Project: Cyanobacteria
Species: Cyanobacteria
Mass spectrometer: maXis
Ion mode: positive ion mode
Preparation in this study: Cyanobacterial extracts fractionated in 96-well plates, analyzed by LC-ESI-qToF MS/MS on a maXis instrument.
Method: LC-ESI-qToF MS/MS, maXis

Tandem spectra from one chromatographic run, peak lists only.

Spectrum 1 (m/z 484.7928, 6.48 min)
BEGIN PEAKS
100.1112  211
155.1085  194
204.1038  179
210.1471  999
211.1490  294
224.1332  216
242.0424  189
256.1545  533
270.1613  207
290.1754  205
305.6859  742
326.1652  163
333.1355  174
339.1896  205
364.1580  279
369.2469  179
383.2024  379
383.2386  181
383.7189  200
386.2455  579
396.1802  350
404.7124  303
405.2130  303
413.2136  170
452.7657  181
453.7656  170
460.2489  176
468.7597  205
471.2017  187
479.2024  183
479.2876  191
END PEAKS

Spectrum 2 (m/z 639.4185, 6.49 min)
BEGIN PEAKS
145.0972  11
185.0795  11
188.0700  14
215.0896  11
224.1242  16
227.1949  11
238.1757  11
240.1426  11
259.1240  12
293.2095  12
327.2007  13
333.0738  11
361.2364  11
362.2386  13
369.6960  11
400.7903  12
430.1419  11
436.2356  13
454.3580  12
459.7493  12
466.2634  12
468.7816  14
484.7823  37
485.2834  67
485.7961  12
487.7891  12
493.2641  12
551.8715  13
553.2914  23
554.3010  17
577.2085  11
595.8628  12
615.4011  13
630.5178  12
636.4597  15
639.4089  999
END PEAKS

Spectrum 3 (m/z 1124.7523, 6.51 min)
BEGIN PEAKS
100.1098  167
130.0858  104
135.0424  76
145.0922  79
197.1271  183
260.1602  82
261.1652  80
326.2068  136
328.2169  102
360.2289  83
387.2636  999
388.2651  129
409.3054  175
425.2712  140
441.3308  275
442.3353  126
456.2835  151
483.1134  83
540.3658  89
556.3879  95
557.3829  79
569.3763  97
570.3652  116
587.3728  140
588.3979  86
651.4494  94
669.4694  91
685.4219  80
700.4633  541
701.4704  240
702.4683  152
703.4741  97
738.4749  107
800.5297  99
952.5950  105
996.6613  85
END PEAKS

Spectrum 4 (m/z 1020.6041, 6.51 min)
BEGIN PEAKS
206.1588  41
248.0122  48
312.1586  48
373.1592  45
379.1657  41
381.2732  46
433.3214  41
469.9919  60
480.1955  41
484.7685  49
495.3475  44
540.3124  54
542.3177  53
578.3461  52
582.8398  49
602.7124  44
610.3740  41
647.2238  55
662.3347  52
672.3506  51
724.1471  48
736.5131  59
749.5051  47
750.5178  60
751.1041  44
767.4605  44
852.9247  59
891.3406  45
931.7080  48
952.5965  999
953.5992  739
954.6078  213
955.6013  48
972.5596  45
974.5780  114
1018.5669  46
END PEAKS

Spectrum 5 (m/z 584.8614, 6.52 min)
BEGIN PEAKS
201.0665  101
201.0948  89
221.1362  87
274.1471  105
279.1692  126
282.2538  89
298.2095  87
305.1729  101
307.1850  119
316.6690  117
345.6987  105
360.1180  87
379.7085  154
380.7098  99
388.7088  140
402.7084  101
405.7502  87
407.2643  91
411.0471  96
418.7622  92
428.2348  114
452.2680  94
462.2699  98
487.7838  92
488.3203  92
503.7552  91
515.3114  167
523.2751  94
563.8203  87
570.3658  92
575.1292  119
577.9824  105
581.8461  669
582.3484  665
582.8474  999
583.3519  229
END PEAKS

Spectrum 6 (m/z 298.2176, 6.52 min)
BEGIN PEAKS
97.0979  604
103.0526  441
114.9490  604
118.9611  418
141.0427  500
147.1107  465
152.9812  430
155.0859  569
155.1057  500
177.1284  581
181.1201  465
181.1388  418
183.1373  465
184.0246  441
184.1299  476
200.0715  616
237.1474  488
237.2332  569
240.1236  441
250.2206  523
258.2847  418
260.9980  488
275.1168  465
275.1465  546
276.7799  407
276.9355  511
279.2245  999
280.2377  592
284.1295  569
291.0930  430
END PEAKS

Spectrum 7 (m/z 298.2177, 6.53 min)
BEGIN PEAKS
93.0362  450
127.1042  461
133.0973  439
138.1315  406
153.1264  428
153.1634  494
154.0737  406
156.0938  516
167.1113  714
176.1059  483
183.1373  999
184.1433  406
192.9816  428
199.1322  439
207.1343  395
217.1408  483
219.1369  461
225.0573  417
226.1605  395
237.2024  395
243.2084  483
251.2385  406
257.1375  472
258.2750  384
275.1497  472
279.2337  911
293.1032  659
296.1404  406
296.2186  516
END PEAKS

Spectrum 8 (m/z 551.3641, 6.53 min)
BEGIN PEAKS
184.1055  463
185.0799  323
186.0845  256
194.1891  305
211.1179  280
229.1064  286
230.0986  268
242.1511  323
243.1184  469
246.1037  463
258.1823  274
259.1041  286
270.3243  256
301.1380  487
314.1469  341
335.1783  262
369.2131  256
389.2108  256
391.2162  286
391.7243  329
392.2090  262
392.2365  280
393.2542  323
425.2163  542
465.2459  999
466.2537  317
473.3091  311
484.7877  280
487.7945  323
504.5326  280
518.7816  268
526.2568  384
526.7610  305
528.2645  286
543.7597  305
548.8911  366
END PEAKS

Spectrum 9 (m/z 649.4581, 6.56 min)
BEGIN PEAKS
163.0785  72
167.1037  83
193.0842  77
235.1303  77
257.1073  81
282.1236  83
291.1373  77
301.1378  114
313.2025  76
319.2280  136
333.2031  112
335.1107  71
335.1706  79
337.2338  999
337.2785  83
338.2342  84
341.7049  79
360.2203  81
362.1835  71
371.2076  103
377.2267  74
443.1422  98
454.2260  69
470.3806  71
484.7776  77
488.7561  86
489.3019  77
491.2739  69
585.8425  84
601.1404  72
601.3458  84
601.8336  71
611.4666  74
613.1509  110
629.3731  79
647.3644  71
END PEAKS

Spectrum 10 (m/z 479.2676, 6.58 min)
BEGIN PEAKS
107.0861  279
123.0810  441
152.1407  285
154.1259  285
181.0560  290
206.1564  441
220.0664  257
221.2313  268
226.0827  999
232.1597  251
241.0656  424
262.1830  313
267.2054  251
289.1813  301
318.1197  279
327.2294  268
331.2578  313
341.2120  279
343.2259  251
359.2106  597
359.2517  262
365.2090  268
371.2155  407
382.2265  268
409.7292  313
428.7653  563
429.2617  965
429.3454  257
429.7620  653
430.2779  262
444.7720  954
445.2785  407
460.7943  530
461.2941  547
461.7956  279
462.2919  262
END PEAKS

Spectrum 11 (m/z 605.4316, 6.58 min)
BEGIN PEAKS
162.1015  553
213.1649  538
235.1260  753
239.1657  615
277.1479  769
279.2289  553
280.0948  738
282.1539  553
291.1950  661
303.9290  830
307.1959  692
313.2713  815
316.0782  538
328.0292  599
337.2338  569
345.2316  799
364.1714  769
371.1937  538
383.3207  769
411.2374  584
432.2330  646
441.4389  584
462.7157  569
477.2740  599
479.1500  630
511.1629  784
542.6474  661
549.2372  569
573.8491  676
574.8519  692
577.2704  569
585.3553  999
600.4042  553
602.2344  615
602.2980  845
603.3134  646
END PEAKS

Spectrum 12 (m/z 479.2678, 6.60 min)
BEGIN PEAKS
188.0945  23
226.0823  98
239.0944  26
244.0930  22
263.2444  23
265.1045  21
270.3234  21
286.2373  21
290.1128  21
326.9018  21
327.1128  28
341.1983  33
353.1961  26
355.3264  21
375.2517  21
377.9309  21
379.1744  46
390.2286  24
392.2027  24
412.7520  57
428.7590  65
429.2638  53
444.7792  37
445.2787  59
445.7777  27
452.2517  31
453.2554  33
459.7277  26
460.7898  56
461.2468  51
461.2831  56
461.3604  23
477.1848  29
477.2980  28
477.3886  21
479.2608  999
END PEAKS

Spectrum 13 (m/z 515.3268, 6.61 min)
BEGIN PEAKS
119.8421  339
133.1029  376
173.0975  449
191.1091  458
192.0513  367
195.0724  348
207.0631  367
225.1324  431
238.0773  394
243.1498  385
263.2282  403
289.1779  394
289.2049  541
295.1519  376
302.2137  376
308.0896  358
317.1796  367
327.1610  330
330.3729  412
349.1186  348
349.2483  330
352.6899  339
357.2085  385
369.2405  999
395.2903  358
402.0630  330
404.3082  422
413.2620  385
417.2611  403
435.8488  385
463.7523  449
497.3125  422
497.3436  486
501.3108  358
512.1714  422
513.3600  486
END PEAKS

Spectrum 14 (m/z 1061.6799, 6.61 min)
BEGIN PEAKS
163.1091  67
189.0264  67
226.9548  78
252.0377  58
259.3225  76
277.1082  60
277.1380  78
279.0930  60
312.2188  58
321.2549  63
391.2528  58
392.2806  63
393.2194  64
393.2480  117
393.2870  55
394.2344  73
396.2049  60
397.1206  58
441.2298  67
447.1740  66
449.1712  64
457.2431  61
503.1664  72
574.8198  57
586.2380  55
645.4434  66
674.4175  60
693.0563  75
707.2952  67
750.3721  60
792.3047  84
807.1121  88
809.0710  75
1002.7158  66
1043.6543  79
1061.6658  999
END PEAKS

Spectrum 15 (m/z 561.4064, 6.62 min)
BEGIN PEAKS
130.0842  681
141.9948  219
172.1378  180
188.0535  184
198.1293  184
264.1720  176
266.8931  188
270.2038  251
278.1860  223
288.9782  176
296.1957  310
326.1969  200
337.2275  184
343.1858  239
364.2155  251
369.2398  333
374.7184  176
377.2734  286
384.7756  200
393.2234  227
405.2714  180
418.1968  176
439.3087  333
441.3317  215
467.2798  184
467.6567  200
496.3675  196
514.8347  505
525.7647  215
530.8414  274
531.3334  388
531.8363  337
546.8518  999
547.3545  709
548.3515  184
556.3549  278
END PEAKS

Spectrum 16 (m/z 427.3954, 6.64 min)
BEGIN PEAKS
86.9536  60
121.1005  50
145.0253  59
147.0240  51
153.0479  51
178.0875  52
207.0975  61
210.1419  50
215.0872  58
217.0738  108
221.0537  47
282.1706  57
288.9236  54
290.0381  65
297.2277  53
310.1753  52
313.2854  55
319.2425  49
324.3256  999
324.3805  51
325.2737  65
325.3279  314
343.2227  50
344.1414  52
353.1948  54
358.6922  60
359.2143  133
361.2223  58
365.1672  51
381.1999  76
382.1936  64
387.2470  57
411.3571  54
420.1814  53
425.2266  50
425.2688  51
END PEAKS

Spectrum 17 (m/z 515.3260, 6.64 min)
BEGIN PEAKS
130.0815  762
164.1147  593
165.0544  728
173.1237  914
177.1140  660
177.1670  999
181.0293  830
209.1736  796
216.9800  660
238.0650  847
263.1217  711
269.2329  864
284.1601  660
295.0767  694
301.1524  593
305.2003  830
319.0434  593
327.1990  457
339.1675  627
362.7219  914
370.1667  779
374.0407  711
381.0949  931
387.2588  762
426.2989  643
437.2149  643
447.3256  593
485.3140  643
487.3362  830
497.3081  627
503.3495  813
507.2823  762
512.2841  593
513.2305  643
513.3354  779
END PEAKS

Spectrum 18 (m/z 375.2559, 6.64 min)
BEGIN PEAKS
122.0705  567
159.0397  493
175.0408  629
181.0828  506
183.1187  469
187.1403  518
191.1092  666
192.1155  604
193.0650  715
197.0260  592
199.1129  690
209.1333  678
217.0503  469
234.1808  493
247.0824  592
259.1399  481
269.1840  493
271.1600  555
275.0710  555
295.2271  518
297.2414  493
301.1593  469
314.1173  506
318.1588  481
331.2599  592
333.7460  506
337.2787  481
340.0442  469
342.2057  506
343.2324  543
345.2426  592
353.2026  851
371.2114  999
373.1275  641
373.1553  506
373.2328  469
END PEAKS

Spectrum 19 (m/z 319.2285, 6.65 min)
BEGIN PEAKS
119.0850  136
129.0709  147
131.0981  109
135.0726  118
139.1464  141
147.0745  112
151.0720  106
157.1077  115
162.9108  112
172.8042  109
175.1144  106
179.0635  248
179.9729  106
189.1604  124
197.1293  121
219.1725  191
240.2287  106
241.2014  109
247.1605  136
265.1986  109
277.1776  138
281.2454  144
301.1073  109
303.2455  103
311.2030  112
317.2059  999
END PEAKS

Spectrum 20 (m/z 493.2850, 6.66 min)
BEGIN PEAKS
137.0973  226
137.1311  236
139.1487  226
143.0973  263
155.1232  231
177.1139  236
179.0715  226
198.0189  236
211.0556  376
221.1808  258
222.1112  236
224.1408  231
229.0725  371
240.1454  226
251.0495  306
273.1378  242
274.0912  247
294.2496  247
296.7918  236
307.1434  274
313.2675  387
315.2363  231
327.2000  226
330.6549  231
335.1818  236
341.1118  236
341.2028  999
353.1272  226
371.2171  290
389.1997  226
402.1617  355
449.1811  279
475.2767  403
475.3189  236
490.2474  838
490.3821  263
END PEAKS

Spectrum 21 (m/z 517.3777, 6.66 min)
BEGIN PEAKS
101.1121  126
157.0995  157
161.0918  123
180.0396  138
186.1069  163
219.0782  151
245.1214  113
264.9358  113
274.2164  295
275.2028  261
285.2412  170
288.1125  138
296.1544  173
297.2309  110
302.2070  566
319.6870  123
326.2052  138
330.6911  138
337.2456  119
349.1736  132
353.2006  101
372.2180  151
376.2378  123
403.2361  176
411.2249  145
461.1967  113
497.7561  148
498.4935  123
503.2911  154
514.4348  110
515.3143  999
515.8080  138
END PEAKS

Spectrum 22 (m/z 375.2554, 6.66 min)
BEGIN PEAKS
123.0421  460
127.1066  670
153.0207  526
159.0345  605
175.1144  500
187.1483  644
192.1174  605
195.0612  500
203.0443  618
203.1379  513
209.1101  631
233.1857  552
237.0983  578
247.1292  460
255.0960  539
260.0954  618
274.1538  618
275.1302  539
275.1665  486
279.2373  605
291.1543  473
292.1536  592
293.2024  867
295.0662  578
305.1653  578
332.8010  526
333.7457  486
336.3543  500
343.2185  473
353.1949  539
355.1723  486
355.2273  999
355.8703  500
357.2384  539
359.2161  592
371.2126  578
END PEAKS

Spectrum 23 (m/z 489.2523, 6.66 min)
BEGIN PEAKS
112.9858  608
178.0263  715
183.0284  608
187.1347  608
210.1494  743
221.1916  635
221.2163  675
229.0728  959
233.1219  661
233.1584  810
236.1524  770
247.0863  837
254.0691  675
259.1397  621
277.1577  608
285.2244  689
287.0391  635
290.2753  608
297.0868  783
329.7038  702
330.1626  621
337.1469  635
341.2079  648
353.2020  661
357.2233  715
359.2328  661
385.0447  648
386.0530  796
393.1862  999
395.0526  621
444.1635  661
444.7820  783
451.2614  675
475.2896  729
486.2458  715
486.9976  635
END PEAKS

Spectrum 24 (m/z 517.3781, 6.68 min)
BEGIN PEAKS
105.0688  139
130.0926  105
147.0286  116
161.0639  102
185.0385  119
225.1799  107
235.1226  119
237.1136  128
241.0374  154
245.0776  113
259.1092  116
301.1209  113
303.1760  128
305.1650  131
309.1522  154
311.1888  128
327.2181  137
334.3421  131
339.3100  102
341.0390  142
346.2303  105
350.1858  102
357.2908  125
385.1382  116
393.3728  119
395.1987  134
396.1767  113
396.8504  110
417.1548  125
419.1125  166
481.3432  128
507.5013  119
508.9820  105
514.2132  107
514.3079  113
515.3167  999
END PEAKS

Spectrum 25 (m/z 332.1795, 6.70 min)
BEGIN PEAKS
125.0595  325
139.9954  350
141.1020  299
155.1778  401
159.0271  333
163.0608  367
181.0828  342
185.0117  325
199.1747  444
202.1181  299
209.0239  325
211.0604  333
215.1456  418
216.1452  333
217.1455  530
221.1129  333
230.1655  342
239.2372  325
245.9012  376
247.0856  418
255.1280  504
265.2407  307
266.1451  999
277.1314  436
281.2519  299
301.2112  444
305.2976  299
313.2766  384
315.1906  367
317.1513  393
END PEAKS

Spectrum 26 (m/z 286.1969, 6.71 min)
BEGIN PEAKS
109.0975  436
133.0999  436
145.0948  381
172.9221  418
179.1409  563
183.0272  372
185.0983  418
195.1614  463
204.1492  345
208.0696  418
242.9172  472
244.9347  327
246.1135  472
249.0605  409
256.1655  390
257.2274  454
258.1124  390
263.1217  390
266.1458  826
267.1534  527
270.2234  318
275.1544  427
277.1446  518
284.2928  381
284.3296  999
END PEAKS

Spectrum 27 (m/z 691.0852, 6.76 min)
BEGIN PEAKS
93.0652  92
157.1010  119
175.1105  173
176.1123  100
214.1336  85
215.1747  128
225.1628  118
237.9357  85
243.1678  145
250.1705  85
263.1780  142
293.1139  88
312.1976  95
327.2293  85
336.1865  86
338.1637  85
341.2067  150
360.2430  104
364.1893  138
375.1823  93
376.2491  128
377.2270  131
378.2017  97
378.2907  95
379.2001  88
381.2012  150
409.0963  140
423.2093  244
427.1096  252
491.0956  93
570.1382  90
611.1494  387
612.1501  86
613.1511  118
656.4933  92
691.0771  999
END PEAKS

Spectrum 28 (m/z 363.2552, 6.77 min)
BEGIN PEAKS
107.0819  64
116.9466  47
138.1012  63
142.0611  48
155.0637  51
163.0658  47
166.0967  52
177.0848  64
181.0881  60
183.1187  70
185.0955  50
195.1235  43
200.0914  60
203.1748  51
214.0463  51
229.0754  104
245.0716  60
247.0906  86
265.2405  54
280.1646  60
281.2251  64
286.0520  54
302.8956  48
315.2505  60
320.2246  178
338.2186  48
341.1276  51
344.3185  62
351.1776  52
353.2021  59
360.2252  75
361.2281  62
363.2500  999
END PEAKS

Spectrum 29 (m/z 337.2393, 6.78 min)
BEGIN PEAKS
207.0982  999
208.1012  118
293.1721  45
319.2223  68
334.1719  50
335.1750  448
END PEAKS

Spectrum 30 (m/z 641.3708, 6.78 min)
BEGIN PEAKS
332.1754  999
333.1777  212
334.1721  291
335.1744  43
END PEAKS

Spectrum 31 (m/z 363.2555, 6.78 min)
BEGIN PEAKS
103.0528  79
107.0819  71
115.0345  62
133.0898  59
151.1553  84
158.9945  57
161.1299  81
183.1268  65
189.1222  78
189.1907  63
195.1197  124
197.0428  119
203.1806  59
209.0843  84
215.1777  78
229.0737  60
231.1661  68
259.1591  84
280.1914  57
284.0829  84
287.0528  60
287.1574  73
296.1889  70
297.2414  67
300.0723  79
306.2791  62
320.2141  65
342.7029  86
345.2242  67
345.2981  65
355.2176  63
360.2167  76
361.2250  62
361.2692  86
361.3396  59
363.2504  999
END PEAKS

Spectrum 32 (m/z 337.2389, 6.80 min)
BEGIN PEAKS
207.0981  999
208.0994  88
251.1597  97
293.1715  134
319.2203  68
334.1721  62
335.1749  370
END PEAKS

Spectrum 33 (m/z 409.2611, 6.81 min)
BEGIN PEAKS
107.0943  65
109.0995  49
123.1129  52
156.9955  47
165.0888  47
187.1429  45
192.1120  50
192.1699  51
199.9563  47
215.0638  51
221.1911  52
234.1899  46
237.1430  48
249.1443  183
254.1085  92
263.1638  181
266.1100  48
279.1938  49
305.1724  46
310.1897  161
312.1859  52
313.6659  50
331.2143  47
332.1737  999
333.1789  473
334.1680  268
335.1784  62
335.2105  50
341.2066  85
342.2149  76
368.1704  46
371.0211  53
371.2090  47
375.2497  101
378.1940  48
389.1746  53
END PEAKS

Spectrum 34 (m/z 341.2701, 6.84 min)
BEGIN PEAKS
109.1015  903
142.0895  826
171.0296  692
182.0670  788
207.0957  960
221.8977  807
227.0206  711
234.9793  960
239.1594  692
253.1352  672
289.0625  711
303.2177  711
305.1652  692
315.0738  769
323.2162  999
339.1452  942
339.2009  615
339.2751  596
END PEAKS

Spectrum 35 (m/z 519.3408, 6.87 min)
BEGIN PEAKS
141.0663  40
188.0996  58
193.1006  48
201.1258  51
212.1198  42
232.9303  50
247.0570  43
277.0746  54
307.2548  40
322.1291  45
332.1821  46
345.1423  48
389.6983  55
408.2754  43
411.1979  50
414.2267  48
417.2278  43
419.2551  45
425.7149  52
426.1051  50
429.3241  46
439.2559  41
453.1657  43
453.3013  48
477.0559  41
477.3254  51
481.3476  46
486.3342  45
489.8608  42
490.8481  47
497.3029  40
498.2354  44
511.7878  45
516.3207  103
517.1866  52
517.3710  999
END PEAKS

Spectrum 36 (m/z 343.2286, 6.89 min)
BEGIN PEAKS
106.0483  40
111.0917  38
121.1002  39
122.1077  40
135.1141  35
139.0781  35
144.0893  55
150.1367  47
175.1472  38
178.0314  35
192.1365  37
195.0999  43
195.1340  38
196.1410  41
197.1402  41
207.0513  41
214.1537  37
221.1864  55
229.1486  44
250.0190  37
253.2268  48
255.1371  36
273.1822  36
277.2130  105
284.0924  36
286.1762  37
297.2889  48
299.1794  43
313.1544  49
321.0118  38
322.2361  36
322.2933  37
327.2612  39
341.2001  194
341.2656  187
343.2235  999
END PEAKS

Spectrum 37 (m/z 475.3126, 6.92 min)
BEGIN PEAKS
53.0211  79
129.0662  52
168.0646  65
185.0628  52
203.9697  54
210.1127  63
221.1869  297
222.1820  112
226.2174  51
239.0515  52
257.0514  57
259.1255  72
329.1941  52
331.2339  54
333.2363  58
340.2322  54
341.2070  975
343.1815  68
367.2116  52
368.2214  54
373.2126  72
373.7093  52
379.1721  138
383.9750  56
397.1557  89
416.2122  55
435.1930  70
439.2679  138
440.3022  70
451.2018  73
458.2414  95
460.3332  56
461.2480  667
467.2557  52
473.2189  68
473.3422  999
END PEAKS

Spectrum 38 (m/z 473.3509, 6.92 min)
BEGIN PEAKS
140.0705  428
144.0774  338
153.0920  421
154.0762  323
155.0957  383
163.0351  323
166.0862  346
194.9887  323
199.0732  331
204.1021  661
205.0058  473
210.1156  706
221.1884  826
239.2361  331
261.1029  353
270.1281  331
295.7056  496
319.2280  548
323.1963  413
335.1176  503
336.2627  338
345.2051  338
355.2597  473
355.7686  488
356.2493  346
359.1441  323
373.7192  999
376.1718  368
393.1990  443
405.2606  331
428.7551  353
439.2656  488
440.2739  624
471.2957  361
471.4038  368
END PEAKS

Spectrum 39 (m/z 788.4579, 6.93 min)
BEGIN PEAKS
207.1630  43
230.1289  43
240.0588  49
279.1724  45
283.1405  42
315.1124  54
317.2146  41
332.1675  169
333.1732  45
334.1731  76
341.2073  138
342.2095  82
342.6692  45
343.2184  48
354.2011  46
363.8062  46
409.6519  42
436.2154  44
439.2704  56
443.2424  46
451.0665  43
461.2498  244
462.2517  123
479.2604  999
479.3931  42
480.2050  46
480.2662  314
481.2684  84
532.2552  52
580.8616  48
686.4354  41
728.3896  49
785.4930  106
786.0578  44
786.5007  84
END PEAKS

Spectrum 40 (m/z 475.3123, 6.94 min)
BEGIN PEAKS
185.0386  52
188.0943  49
204.0993  55
221.1918  48
226.0808  50
279.1161  41
309.2434  40
313.2704  50
332.1772  41
333.1824  49
341.2121  110
359.2212  40
373.2113  57
379.1722  45
421.2466  40
439.2710  48
461.2485  166
467.2284  46
472.8260  74
473.3446  999
END PEAKS
